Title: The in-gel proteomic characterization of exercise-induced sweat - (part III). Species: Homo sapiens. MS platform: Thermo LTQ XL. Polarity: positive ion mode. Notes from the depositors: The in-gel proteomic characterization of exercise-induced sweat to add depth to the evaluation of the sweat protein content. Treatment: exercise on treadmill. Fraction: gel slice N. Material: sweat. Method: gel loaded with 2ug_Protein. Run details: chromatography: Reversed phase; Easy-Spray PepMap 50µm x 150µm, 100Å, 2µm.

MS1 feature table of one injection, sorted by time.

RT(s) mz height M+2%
1980 818.418 5.0e4 -
1980 787.900 3.4e4 -
1986 559.798 2.9e5 -
1986 559.548 2.4e5 -
1986 780.736 2.2e4 -
2002 738.038 5.2e6 -
2002 738.372 3.3e6 -
2002 738.707 1.5e6 -
2002 1106.555 1.1e6 -
2002 706.364 5.8e4 -
2002 733.366 4.2e4 -
2002 1108.561 4.0e4 -
2002 756.709 2.2e4 -
2002 706.866 2.1e4 -
2008 878.434 9.4e5 -
2008 991.518 4.0e5 -
2008 780.369 2.5e5 -
2008 589.294 9.9e4 -
2016 742.376 2.7e6 -
2016 677.395 3.7e5 -
2016 883.892 3.7e5 -
2016 737.370 1.7e5 -
2016 848.400 9.2e4 -
2016 825.144 8.9e4 -
2016 409.218 7.6e4 -
2016 851.149 7.4e4 -
2016 1420.668 6.7e4 -
2016 646.817 5.3e4 -
2016 824.894 4.7e4 -
2016 523.260 4.5e4 -
2016 1013.596 4.4e4 -
2016 1122.565 4.2e4 -
2016 926.420 2.0e4 -
2023 747.047 2.5e5 -
2023 670.725 3.2e4 -
2023 670.925 2.6e4 -
2023 708.847 2.1e4 -
2030 897.909 4.5e6 -
2030 777.386 3.9e5 -
2030 908.898 2.2e5 -
2030 890.471 1.6e5 -
2030 690.354 1.5e5 -
2030 1003.553 1.1e5 -
2030 988.500 1.0e5 -
2030 1018.430 8.2e4 -
2030 916.882 8.2e4 -
2030 888.904 8.0e4 -
2030 792.263 8.0e4 -
2030 905.346 7.4e4 -
2030 708.345 5.4e4 -
2030 920.392 4.7e4 -
2030 633.334 4.2e4 -
2030 924.866 3.8e4 -
2030 862.388 3.7e4 -
2030 598.941 3.3e4 -
2030 679.816 3.2e4 -
2038 721.369 3.1e5 -
2038 752.389 4.3e4 -
2068 913.896 5.3e4 -
2076 560.045 1.1e5 -
2076 560.296 6.5e4 -
2076 560.546 2.9e4 -
2076 913.496 2.4e4 -
2085 595.298 5.6e4 -
2085 904.460 2.6e4 -
2109 767.061 3.4e5 -
2109 761.722 4.8e4 -
2109 1150.589 3.0e4 -
2109 994.506 2.3e4 -
2117 970.969 1.3e6 -
2117 740.399 1.7e5 -
2117 904.943 4.0e4 -
2117 848.401 3.2e4 -
2117 1420.667 2.3e4 -
2125 908.480 2.7e4 -
2149 1079.016 1.9e5 -
2149 749.739 2.0e4 -
2157 1050.504 7.8e4 -
2165 1132.563 1.8e5 -
2165 744.381 5.0e4 -
2165 961.963 3.4e4 -
2173 1128.855 4.5e4 -
2173 1129.189 3.4e4 -
2182 762.398 5.0e5 -
2182 1120.857 2.5e5 -
2182 762.732 2.3e5 -
2182 756.390 1.0e5 -
2182 955.927 5.0e4 -
2182 605.302 4.9e4 -
2182 1209.599 3.7e4 -
2182 465.280 2.0e4 -
2190 1144.607 3.2e4 -
2190 1125.195 2.6e4 -
2198 767.724 1.1e5 -
2198 1128.519 2.4e4 -
2207 1127.850 4.4e4 -
2207 1128.184 2.5e4 -
2238 964.470 3.8e4 -
2238 1208.578 2.1e4 -
2246 410.018 4.0e4 20
